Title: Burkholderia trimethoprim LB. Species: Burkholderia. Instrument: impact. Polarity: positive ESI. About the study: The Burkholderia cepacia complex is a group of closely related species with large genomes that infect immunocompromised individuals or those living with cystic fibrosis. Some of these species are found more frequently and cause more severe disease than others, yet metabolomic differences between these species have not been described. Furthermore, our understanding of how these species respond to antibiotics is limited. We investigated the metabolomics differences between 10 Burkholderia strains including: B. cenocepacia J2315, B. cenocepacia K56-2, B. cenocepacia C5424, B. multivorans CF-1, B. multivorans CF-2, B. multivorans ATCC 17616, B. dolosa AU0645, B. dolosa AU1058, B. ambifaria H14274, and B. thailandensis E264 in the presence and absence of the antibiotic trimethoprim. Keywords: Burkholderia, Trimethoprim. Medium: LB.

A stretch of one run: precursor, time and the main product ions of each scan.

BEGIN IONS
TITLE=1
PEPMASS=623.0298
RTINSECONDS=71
623.0330 100
540.0049 82
477.9911 41
558.0153 37
393.9705 30
455.9872 29
413.9781 26
331.9558 25
475.9945 23
289.9456 17
END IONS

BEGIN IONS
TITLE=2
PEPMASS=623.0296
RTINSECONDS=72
623.0302 100
540.0071 78
477.9894 47
393.9706 46
558.0168 37
475.9908 30
455.9888 27
413.9785 26
331.9539 25
415.9719 24
END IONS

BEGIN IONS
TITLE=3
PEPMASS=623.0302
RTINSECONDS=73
623.0317 100
540.0059 74
477.9884 36
393.9716 36
558.0167 30
455.9881 27
415.9722 27
331.9547 23
351.9603 21
413.9787 20
END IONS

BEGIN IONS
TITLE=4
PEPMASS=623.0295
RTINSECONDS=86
623.0320 100
540.0058 73
393.9704 40
477.9888 39
558.0154 29
455.9864 28
475.9924 28
331.9548 25
413.9762 22
289.9433 18
END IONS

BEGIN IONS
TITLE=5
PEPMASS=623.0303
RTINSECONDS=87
623.0345 100
540.0063 96
477.9890 45
393.9692 34
475.9937 33
455.9874 30
558.0197 29
413.9774 29
351.9586 24
331.9536 24
END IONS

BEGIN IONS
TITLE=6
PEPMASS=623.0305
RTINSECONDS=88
623.0315 100
540.0065 75
477.9895 34
393.9705 33
475.9934 30
558.0148 25
413.9764 20
455.9890 20
415.9719 19
331.9539 17
END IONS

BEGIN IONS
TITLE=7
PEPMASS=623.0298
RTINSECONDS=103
623.0325 100
540.0056 78
477.9874 45
393.9706 41
558.0161 39
475.9928 33
413.9781 28
415.9724 28
455.9879 28
331.9529 21
END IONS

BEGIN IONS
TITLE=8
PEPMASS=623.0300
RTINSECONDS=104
623.0309 100
540.0077 70
477.9873 51
393.9714 44
475.9939 32
413.9754 31
558.0181 28
331.9550 27
455.9877 27
289.9439 16
END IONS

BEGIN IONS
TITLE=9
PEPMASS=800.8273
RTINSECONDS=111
280.0971 100
540.2125 22
540.7134 14
345.0761 12
410.1560 9
363.0880 7
541.2145 7
281.0997 6
410.6561 5
605.1926 4
END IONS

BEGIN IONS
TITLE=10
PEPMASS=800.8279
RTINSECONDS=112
280.0972 100
540.2125 25
540.7148 15
345.0770 10
410.1553 9
541.2128 7
281.0989 7
363.0876 5
410.6576 5
283.1056 5
END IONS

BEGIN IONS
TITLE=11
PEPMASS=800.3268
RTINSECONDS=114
280.0969 100
540.2126 22
540.7134 14
410.1555 9
281.0991 7
541.2137 6
410.6558 4
345.0758 4
283.1050 2
363.0876 2
END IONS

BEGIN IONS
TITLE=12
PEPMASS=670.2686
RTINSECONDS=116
280.0969 100
410.1556 28
410.6565 17
281.1010 8
540.2111 8
540.7150 5
261.1229 5
411.1595 4
END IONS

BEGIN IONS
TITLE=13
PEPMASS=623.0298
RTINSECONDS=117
623.0297 100
540.0056 80
393.9706 44
477.9884 43
475.9941 32
558.0172 31
455.9875 30
413.9774 29
331.9516 28
415.9722 24
END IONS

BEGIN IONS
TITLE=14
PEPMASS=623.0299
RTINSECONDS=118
623.0326 100
540.0071 78
393.9711 47
477.9914 45
413.9770 35
455.9864 32
558.0167 28
475.9920 27
415.9769 19
125.9913 19
END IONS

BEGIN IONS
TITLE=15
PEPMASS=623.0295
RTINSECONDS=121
623.0327 100
540.0066 61
477.9879 34
393.9697 28
475.9938 24
558.0192 23
331.9553 20
455.9871 18
413.9792 17
351.9626 14
END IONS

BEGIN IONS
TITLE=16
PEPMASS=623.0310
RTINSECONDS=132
623.0314 100
540.0053 68
393.9709 34
477.9924 31
455.9892 31
475.9948 29
558.0167 25
413.9780 22
331.9528 18
269.9353 14
END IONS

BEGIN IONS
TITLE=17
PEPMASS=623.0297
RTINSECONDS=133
623.0306 100
540.0069 83
477.9897 47
393.9682 39
455.9881 30
558.0195 28
475.9944 27
331.9551 22
351.9606 21
415.9708 20
END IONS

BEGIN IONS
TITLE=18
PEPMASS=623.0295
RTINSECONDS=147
623.0315 100
540.0063 90
393.9676 45
477.9905 42
475.9952 36
558.0175 32
455.9869 28
415.9714 24
413.9766 20
331.9525 20
END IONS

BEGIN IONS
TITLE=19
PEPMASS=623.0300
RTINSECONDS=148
623.0336 100
540.0048 97
393.9692 60
477.9890 59
475.9927 50
558.0176 38
455.9879 28
331.9536 23
290.9286 22
269.9381 19
END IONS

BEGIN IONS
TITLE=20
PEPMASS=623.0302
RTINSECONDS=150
623.0306 100
540.0056 81
393.9704 46
477.9883 42
475.9929 35
455.9869 35
558.0170 31
331.9554 29
415.9767 25
413.9760 24
END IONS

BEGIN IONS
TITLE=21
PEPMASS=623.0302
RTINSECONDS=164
623.0318 100
540.0063 97
477.9890 48
475.9949 40
393.9702 37
455.9906 29
558.0173 29
415.9731 27
331.9520 25
413.9763 24
END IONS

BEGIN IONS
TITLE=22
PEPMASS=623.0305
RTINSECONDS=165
623.0308 100
540.0061 88
393.9712 42
477.9880 38
558.0166 37
475.9952 32
455.9898 31
413.9754 28
331.9533 23
351.9603 21
END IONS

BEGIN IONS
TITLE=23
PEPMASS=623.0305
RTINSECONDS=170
623.0307 100
540.0072 67
558.0168 32
477.9889 29
455.9906 28
393.9745 27
351.9590 17
415.9716 16
413.9771 16
331.9546 14
END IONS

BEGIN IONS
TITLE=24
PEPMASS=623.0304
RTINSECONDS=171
623.0330 100
540.0059 69
477.9893 36
393.9689 33
455.9911 25
331.9537 25
413.9777 23
475.9946 19
351.9592 18
289.9427 16
END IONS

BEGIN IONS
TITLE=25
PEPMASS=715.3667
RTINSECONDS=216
313.1075 100
295.0966 96
505.2322 69
331.1181 62
523.2444 29
506.2369 22
314.1095 16
296.0992 15
524.2477 7
267.1018 7
END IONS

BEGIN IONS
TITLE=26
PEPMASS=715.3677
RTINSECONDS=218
313.1068 100
295.0963 81
505.2327 58
331.1177 57
523.2429 22
506.2366 17
296.0990 12
314.1116 12
332.1216 7
267.1021 7
END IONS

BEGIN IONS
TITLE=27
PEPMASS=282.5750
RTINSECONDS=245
130.0650 100
204.0493 12
213.0542 8
158.0608 8
232.0279 6
214.0184 6
170.0598 5
131.0675 5
END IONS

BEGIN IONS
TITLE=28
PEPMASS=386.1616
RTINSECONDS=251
264.1016 100
283.0750 47
301.0858 42
120.0803 21
245.1286 21
319.0970 17
70.0645 11
228.0805 10
284.0775 9
217.1331 9
END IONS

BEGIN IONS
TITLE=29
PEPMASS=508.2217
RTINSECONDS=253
267.1104 100
264.1020 56
386.1631 6
245.1280 5
386.6631 4
265.1041 3
301.0849 3
268.1142 2
283.0745 2
END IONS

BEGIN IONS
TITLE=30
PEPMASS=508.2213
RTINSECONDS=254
267.1102 100
264.1019 52
386.1612 5
245.1293 4
265.1034 4
268.1126 3
283.0747 2
386.6598 2
END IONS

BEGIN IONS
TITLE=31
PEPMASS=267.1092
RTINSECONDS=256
267.1101 100
182.0498 18
134.0459 5
END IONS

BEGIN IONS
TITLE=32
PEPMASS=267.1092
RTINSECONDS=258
267.1101 100
182.0498 23
134.0451 5
165.0236 4
248.0976 3
183.0509 2
END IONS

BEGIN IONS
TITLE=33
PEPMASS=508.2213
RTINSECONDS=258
267.1100 100
264.1021 52
386.1610 6
268.1132 6
245.1280 5
265.1045 4
283.0742 4
386.6640 4
END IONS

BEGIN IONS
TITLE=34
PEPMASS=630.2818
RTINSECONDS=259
264.1023 100
386.1622 35
386.6635 11
265.1057 6
387.1666 6
347.1067 5
245.1262 3
END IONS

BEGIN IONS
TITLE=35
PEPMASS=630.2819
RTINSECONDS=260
264.1020 100
386.1624 27
386.6632 12
265.1053 8
347.1068 6
385.0834 4
508.2191 3
245.1271 3
END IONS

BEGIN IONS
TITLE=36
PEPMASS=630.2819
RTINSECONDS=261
264.1022 100
386.1623 26
386.6635 17
265.1043 9
347.1070 4
508.2224 4
387.1645 4
403.0907 3
385.0798 3
END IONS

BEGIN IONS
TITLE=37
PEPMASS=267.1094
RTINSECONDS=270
267.1104 100
182.0496 39
134.0457 12
165.0223 5
183.0523 4
109.0503 2
END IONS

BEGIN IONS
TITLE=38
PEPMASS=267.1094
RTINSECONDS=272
267.1100 100
182.0491 34
134.0461 10
165.0242 4
248.0956 3
265.1065 2
167.0241 2
END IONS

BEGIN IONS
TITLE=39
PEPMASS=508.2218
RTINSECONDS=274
267.1104 100
264.1022 64
386.1625 7
245.1293 5
268.1137 4
265.1064 4
283.0751 3
386.6628 2
301.0871 2
END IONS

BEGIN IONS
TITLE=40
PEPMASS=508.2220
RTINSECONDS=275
267.1103 100
264.1021 48
386.1633 5
245.1285 4
265.1058 4
268.1150 3
386.6620 3
283.0747 2
END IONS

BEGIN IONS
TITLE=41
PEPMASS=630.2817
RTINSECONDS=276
264.1018 100
386.1626 22
386.6639 10
265.1044 7
245.1288 3
387.1649 3
508.2237 2
END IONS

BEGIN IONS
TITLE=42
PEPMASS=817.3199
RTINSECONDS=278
329.0808 100
347.0919 47
573.2007 39
301.0863 37
283.0755 33
319.0974 19
330.0842 16
574.2037 16
527.1962 10
348.0940 7
END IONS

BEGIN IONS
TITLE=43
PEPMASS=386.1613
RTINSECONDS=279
264.1021 100
301.0857 17
283.0749 13
245.1288 10
265.1068 6
319.0987 6
120.0798 6
228.0832 5
70.0648 5
END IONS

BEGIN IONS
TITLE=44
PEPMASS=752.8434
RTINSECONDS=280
264.1020 100
508.2228 17
386.1608 11
508.7236 9
265.1060 6
386.6646 6
509.2236 4
END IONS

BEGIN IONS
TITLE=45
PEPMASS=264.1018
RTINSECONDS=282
182.0496 100
134.0457 26
264.1018 21
248.0961 10
165.0228 10
END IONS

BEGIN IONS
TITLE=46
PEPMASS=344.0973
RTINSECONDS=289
344.0987 100
139.0839 45
335.0923 17
106.9977 12
191.0446 12
END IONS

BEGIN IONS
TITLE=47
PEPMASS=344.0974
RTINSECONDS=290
344.0987 100
139.0839 54
335.0930 22
106.9979 18
157.0432 11
END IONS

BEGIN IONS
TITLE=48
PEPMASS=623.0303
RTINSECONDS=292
623.0304 100
540.0079 100
393.9701 49
477.9899 45
558.0176 42
475.9962 30
331.9527 28
353.9555 23
455.9870 23
351.9586 18
END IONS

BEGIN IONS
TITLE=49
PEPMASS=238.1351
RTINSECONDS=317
238.1341 100
196.0882 11
197.0951 6
130.0653 4
END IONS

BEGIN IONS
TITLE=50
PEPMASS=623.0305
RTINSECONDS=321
540.0066 100
623.0300 98
115.0867 48
477.9888 42
331.9537 37
393.9710 37
475.9950 34
558.0164 32
359.2075 31
413.9770 30
END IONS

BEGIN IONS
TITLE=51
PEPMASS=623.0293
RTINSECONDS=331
623.0324 100
540.0063 95
477.9901 50
331.9530 40
475.9920 33
393.9712 32
413.9764 26
351.9598 24
289.9422 20
455.9866 20
END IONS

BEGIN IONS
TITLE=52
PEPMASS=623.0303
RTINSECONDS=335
623.0322 100
540.0070 81
475.9946 56
393.9701 55
477.9920 49
413.9750 41
455.9849 35
415.9726 24
558.0169 24
351.9596 21
END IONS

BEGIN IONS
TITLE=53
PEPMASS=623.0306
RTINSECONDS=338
540.0063 100
623.0309 82
477.9887 54
393.9724 48
455.9890 33
351.9619 28
558.0156 28
475.9955 28
413.9774 26
331.9569 23
END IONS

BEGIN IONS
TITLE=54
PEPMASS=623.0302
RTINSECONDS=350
623.0311 100
540.0061 89
558.0152 45
477.9894 44
393.9700 40
455.9869 29
413.9735 28
415.9748 26
351.9582 25
475.9950 24
END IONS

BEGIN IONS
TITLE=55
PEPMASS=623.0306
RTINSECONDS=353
623.0299 100
540.0051 77
477.9897 57
393.9718 45
413.9758 34
558.0176 31
475.9945 28
415.9721 27
455.9884 27
289.9431 22
END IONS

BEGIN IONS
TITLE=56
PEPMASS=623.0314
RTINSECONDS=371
623.0315 100
540.0052 81
455.9891 36
477.9912 32
393.9684 27
475.9952 26
351.9573 20
END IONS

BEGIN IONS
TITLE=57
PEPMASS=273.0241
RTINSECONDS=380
255.0145 100
255.9920 59
189.0545 56
223.0122 54
240.9685 33
222.0343 28
211.0118 26
254.0306 25
206.0267 21
221.0260 19
END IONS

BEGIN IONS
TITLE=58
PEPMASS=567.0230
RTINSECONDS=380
295.0067 100
295.9841 30
294.0229 16
273.0241 5
END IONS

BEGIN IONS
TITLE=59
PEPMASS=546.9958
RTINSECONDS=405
274.0024 100
231.9918 32
275.0058 13
275.9990 10
184.9958 4
198.0041 4
230.9861 3
227.0064 3
233.9881 3
END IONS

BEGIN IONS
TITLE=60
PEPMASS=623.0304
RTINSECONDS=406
623.0308 100
540.0067 80
393.9692 52
475.9925 32
477.9895 32
END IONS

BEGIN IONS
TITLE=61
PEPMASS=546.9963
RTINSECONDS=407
274.0024 100
231.9919 26
275.0046 11
275.9986 9
233.9884 3
232.9939 3
230.9841 3
184.9967 3
227.0060 3
198.0043 3
END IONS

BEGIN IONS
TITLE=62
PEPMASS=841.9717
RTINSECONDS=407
295.9844 100
274.0026 65
313.9953 16
231.9914 14
275.9986 13
296.9867 13
329.9608 13
566.9695 13
311.9501 12
575.9751 11
END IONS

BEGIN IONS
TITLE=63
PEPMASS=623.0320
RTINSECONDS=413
623.0316 100
540.0075 68
393.9716 49
477.9910 43
475.9935 28
413.9768 26
455.9839 24
351.9582 20
END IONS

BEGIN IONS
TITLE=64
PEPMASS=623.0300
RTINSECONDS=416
623.0327 100
540.0046 67
477.9884 32
331.9507 28
393.9718 25
475.9936 24
415.9689 20
413.9765 20
558.0150 18
END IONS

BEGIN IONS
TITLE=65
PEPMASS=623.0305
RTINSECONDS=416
623.0321 100
540.0075 79
477.9873 49
475.9971 45
393.9722 45
413.9749 31
331.9529 31
455.9850 29
558.0145 24
END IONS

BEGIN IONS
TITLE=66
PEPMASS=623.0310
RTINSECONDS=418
623.0317 100
540.0047 91
475.9937 42
477.9901 39
558.0159 38
393.9687 37
455.9916 36
413.9770 31
331.9554 24
END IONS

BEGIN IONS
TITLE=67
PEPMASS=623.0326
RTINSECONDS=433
623.0314 100
540.0051 74
477.9893 43
475.9919 31
455.9854 29
393.9701 26
331.9546 20
END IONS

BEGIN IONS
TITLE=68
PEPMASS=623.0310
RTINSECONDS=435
623.0320 100
540.0057 95
393.9702 44
477.9898 42
475.9959 30
558.0157 27
331.9536 27
455.9864 22
413.9774 21
415.9731 21
END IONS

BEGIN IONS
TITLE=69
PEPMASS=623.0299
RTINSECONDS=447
623.0320 100
540.0063 95
477.9913 52
393.9694 48
475.9939 37
455.9867 37
558.0183 34
413.9784 29
331.9560 28
351.9626 24
END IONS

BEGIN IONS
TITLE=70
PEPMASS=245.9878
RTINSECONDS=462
243.9917 100
195.9878 77
228.9686 28
245.9876 26
194.9806 19
196.9933 17
213.9454 14
197.9854 13
166.9864 9
167.9931 9
END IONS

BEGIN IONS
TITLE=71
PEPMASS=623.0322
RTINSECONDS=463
623.0336 100
540.0060 70
393.9724 40
558.0157 38
477.9895 38
455.9878 34
331.9551 33
475.9945 33
413.9760 23
END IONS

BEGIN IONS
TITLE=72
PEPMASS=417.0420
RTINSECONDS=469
295.0569 100
417.0428 53
245.0377 40
293.0415 30
248.0613 27
369.0394 24
119.0489 22
278.0172 22
280.0326 19
261.0695 18
END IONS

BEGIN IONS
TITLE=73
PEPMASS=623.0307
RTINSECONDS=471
623.0314 100
540.0060 75
477.9903 49
475.9937 38
393.9700 35
END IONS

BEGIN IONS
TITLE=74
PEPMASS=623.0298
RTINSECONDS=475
623.0303 100
540.0046 95
393.9695 50
477.9869 44
475.9961 41
558.0184 37
413.9771 34
END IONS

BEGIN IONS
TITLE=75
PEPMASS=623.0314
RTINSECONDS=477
623.0311 100
540.0071 69
393.9694 44
477.9898 32
331.9534 29
475.9930 27
END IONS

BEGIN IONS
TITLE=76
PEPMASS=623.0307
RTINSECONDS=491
623.0297 100
540.0062 72
477.9876 52
393.9723 49
475.9927 41
331.9527 39
558.0181 36
415.9738 27
END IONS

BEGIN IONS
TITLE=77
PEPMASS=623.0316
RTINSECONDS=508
623.0320 100
540.0059 66
477.9922 33
558.0162 32
455.9901 32
393.9711 31
END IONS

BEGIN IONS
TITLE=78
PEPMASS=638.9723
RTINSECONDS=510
319.9903 100
277.9798 40
321.9872 15
320.9918 14
262.9548 9
278.9829 4
279.9745 4
END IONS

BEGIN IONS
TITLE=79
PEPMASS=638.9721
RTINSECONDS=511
319.9904 100
277.9802 47
320.9926 14
321.9870 12
262.9560 11
278.9820 6
279.9754 6
272.9950 3
END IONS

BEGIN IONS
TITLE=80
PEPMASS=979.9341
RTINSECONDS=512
341.9726 100
359.9830 18
319.9907 17
343.9690 14
342.9746 13
660.9527 13
661.9532 5
277.9801 5
658.9440 4
321.9862 4
END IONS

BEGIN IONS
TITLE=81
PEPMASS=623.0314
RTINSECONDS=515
623.0298 100
540.0059 67
477.9907 38
393.9687 37
475.9948 30
455.9881 26
415.9712 24
331.9531 21
END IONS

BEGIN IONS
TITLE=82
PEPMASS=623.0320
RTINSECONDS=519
623.0323 100
540.0069 87
393.9691 56
477.9913 49
558.0162 35
415.9716 31
455.9869 28
END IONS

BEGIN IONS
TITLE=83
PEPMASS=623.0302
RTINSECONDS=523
540.0063 100
623.0299 96
393.9696 44
477.9895 42
475.9890 27
455.9865 24
END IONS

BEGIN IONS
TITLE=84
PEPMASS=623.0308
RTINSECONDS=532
623.0323 100
540.0065 81
393.9703 39
477.9903 37
558.0219 29
413.9773 28
455.9897 25
475.9957 24
331.9541 23
415.9740 22
END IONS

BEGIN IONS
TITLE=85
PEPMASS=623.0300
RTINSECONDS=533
623.0302 100
540.0056 59
477.9896 40
331.9533 31
393.9711 31
558.0168 25
475.9939 23
413.9763 22
END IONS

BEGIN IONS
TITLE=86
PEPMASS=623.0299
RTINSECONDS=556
623.0314 100
621.4183 95
540.0051 87
393.9727 47
558.0176 44
477.9884 37
475.9944 36
413.9777 31
455.9861 28
331.9530 20
END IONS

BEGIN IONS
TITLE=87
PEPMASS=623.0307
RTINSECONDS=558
623.0336 100
621.4188 78
540.0069 46
477.9927 41
393.9691 31
475.9941 29
331.9532 25
413.9761 25
415.9738 25
558.0154 24
END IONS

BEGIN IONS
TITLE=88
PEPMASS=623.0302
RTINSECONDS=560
623.0325 100
621.4178 74
540.0079 59
477.9880 32
393.9708 29
558.0173 28
475.9963 27
413.9777 25
455.9886 20
END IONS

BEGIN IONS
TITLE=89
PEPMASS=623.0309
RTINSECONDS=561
623.0306 100
540.0078 78
621.4175 54
393.9690 40
477.9871 40
558.0183 34
475.9926 28
455.9882 27
413.9743 22
331.9531 20
END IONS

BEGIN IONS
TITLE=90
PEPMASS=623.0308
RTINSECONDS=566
623.0332 100
540.0063 86
393.9728 49
477.9896 42
455.9886 39
475.9954 38
END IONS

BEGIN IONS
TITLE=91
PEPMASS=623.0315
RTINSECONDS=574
623.0305 100
540.0059 75
393.9696 62
477.9900 37
558.0165 37
475.9940 37
415.9700 35
413.9756 34
END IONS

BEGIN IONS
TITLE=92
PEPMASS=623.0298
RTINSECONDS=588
623.0318 100
540.0084 96
393.9703 40
331.9554 34
475.9949 33
558.0173 30
477.9880 29
413.9789 27
415.9724 24
END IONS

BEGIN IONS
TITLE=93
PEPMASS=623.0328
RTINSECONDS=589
623.0314 100
540.0069 78
477.9905 49
393.9690 41
455.9870 40
558.0165 29
475.9937 28
351.9596 23
331.9533 21
END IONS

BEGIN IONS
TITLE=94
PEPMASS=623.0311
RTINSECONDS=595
623.0317 100
540.0060 82
477.9875 56
455.9873 29
END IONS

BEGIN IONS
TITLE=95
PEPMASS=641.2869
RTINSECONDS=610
434.1853 100
233.0757 75
300.1123 55
434.6875 44
119.0854 38
166.0385 26
435.1881 14
242.0813 11
367.1488 10
175.0434 10
END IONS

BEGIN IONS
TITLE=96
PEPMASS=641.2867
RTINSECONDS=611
434.1847 100
233.0760 86
300.1124 63
434.6866 55
119.0858 51
166.0387 32
435.1883 22
367.1499 12
175.0440 11
242.0807 10
END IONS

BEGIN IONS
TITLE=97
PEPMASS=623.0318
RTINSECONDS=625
623.0315 100
540.0047 85
477.9891 46
393.9708 38
415.9745 31
351.9607 26
END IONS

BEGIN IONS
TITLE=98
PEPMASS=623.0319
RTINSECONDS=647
623.0346 100
540.0062 77
477.9900 41
393.9700 39
475.9950 37
558.0176 31
413.9749 28
331.9543 26
END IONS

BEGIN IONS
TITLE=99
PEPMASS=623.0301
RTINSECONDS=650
623.0345 100
540.0071 82
477.9904 45
393.9717 43
558.0156 30
455.9873 27
331.9523 26
END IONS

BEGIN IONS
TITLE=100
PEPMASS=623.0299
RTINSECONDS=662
623.0322 100
540.0068 75
477.9889 64
281.0984 46
393.9690 32
367.1362 26
455.9882 26
END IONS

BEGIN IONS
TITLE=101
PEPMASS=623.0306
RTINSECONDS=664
623.0327 100
540.0071 88
393.9735 49
477.9896 49
281.0993 43
558.0168 37
475.9942 30
413.9774 29
367.1381 28
END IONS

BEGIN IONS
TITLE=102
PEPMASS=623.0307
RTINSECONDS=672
623.0289 100
540.0060 77
477.9879 39
393.9693 35
455.9899 35
289.9423 26
558.0129 24
331.9524 21
125.9908 19
END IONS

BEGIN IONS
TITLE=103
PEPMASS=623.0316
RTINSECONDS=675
623.0303 100
540.0073 74
455.9867 25
475.9952 25
413.9747 23
331.9529 22
END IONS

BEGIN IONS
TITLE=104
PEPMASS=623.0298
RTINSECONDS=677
623.0314 100
540.0056 76
477.9879 35
455.9885 35
558.0208 33
393.9732 27
475.9922 24
331.9514 20
END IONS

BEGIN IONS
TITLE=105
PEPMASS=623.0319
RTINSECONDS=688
623.0308 100
540.0071 79
393.9722 40
477.9881 36
558.0197 31
331.9518 24
475.9962 22
302.9877 18
END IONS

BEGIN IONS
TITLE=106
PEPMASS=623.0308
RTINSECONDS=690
623.0300 100
540.0048 90
477.9887 44
475.9941 39
393.9699 36
558.0182 35
413.9741 30
331.9525 26
END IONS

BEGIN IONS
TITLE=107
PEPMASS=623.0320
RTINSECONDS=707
623.0314 100
540.0064 68
475.9931 38
393.9715 35
455.9916 32
477.9880 29
331.9544 25
413.9764 20
END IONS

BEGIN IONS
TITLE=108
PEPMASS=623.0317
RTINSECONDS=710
623.0302 100
540.0084 67
393.9709 30
477.9916 28
475.9972 28
558.0189 26
413.9792 21
END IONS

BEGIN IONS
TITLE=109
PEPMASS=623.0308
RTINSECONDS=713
623.0302 100
540.0056 77
475.9924 35
393.9709 25
455.9880 25
477.9910 24
413.9783 23
558.0193 21
289.9413 19
331.9517 18
END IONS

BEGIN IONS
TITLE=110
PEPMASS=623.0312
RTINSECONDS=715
540.0061 100
623.0311 99
477.9894 46
558.0157 44
393.9718 44
475.9925 36
455.9882 30
331.9555 28
290.9270 20
END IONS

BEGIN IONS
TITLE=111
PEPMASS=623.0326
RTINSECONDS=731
623.0325 100
540.0078 82
477.9908 42
393.9722 37
455.9850 36
415.9750 35
331.9561 33
475.9976 29
289.9446 28
END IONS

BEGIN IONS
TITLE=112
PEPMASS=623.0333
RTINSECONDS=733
623.0331 100
540.0052 78
477.9925 40
475.9917 36
331.9522 26
558.0165 25
393.9744 23
END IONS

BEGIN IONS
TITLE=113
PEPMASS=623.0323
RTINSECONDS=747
623.0290 100
540.0059 77
477.9886 40
393.9718 34
331.9542 29
455.9897 29
475.9941 28
558.0168 27
413.9770 24
END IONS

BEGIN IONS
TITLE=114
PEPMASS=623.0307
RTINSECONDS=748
623.0336 100
540.0056 95
393.9713 42
331.9548 40
558.0181 37
477.9875 34
289.9431 27
415.9733 26
351.9590 25
END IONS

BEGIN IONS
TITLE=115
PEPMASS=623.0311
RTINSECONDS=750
623.0330 100
540.0063 66
393.9727 34
475.9928 30
477.9856 29
413.9750 27
455.9842 26
END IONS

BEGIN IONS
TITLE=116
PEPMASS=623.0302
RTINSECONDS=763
540.0070 100
477.9905 60
393.9706 49
475.9936 43
455.9883 40
558.0173 33
413.9771 32
623.0312 32
331.9545 29
415.9735 25
END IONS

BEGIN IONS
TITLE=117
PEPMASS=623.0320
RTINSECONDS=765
623.0309 100
540.0054 73
477.9905 48
393.9684 42
558.0139 32
415.9724 31
413.9746 24
END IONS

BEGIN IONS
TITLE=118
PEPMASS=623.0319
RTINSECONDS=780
623.0305 100
540.0050 81
477.9902 57
393.9695 39
331.9526 36
455.9874 34
558.0173 34
END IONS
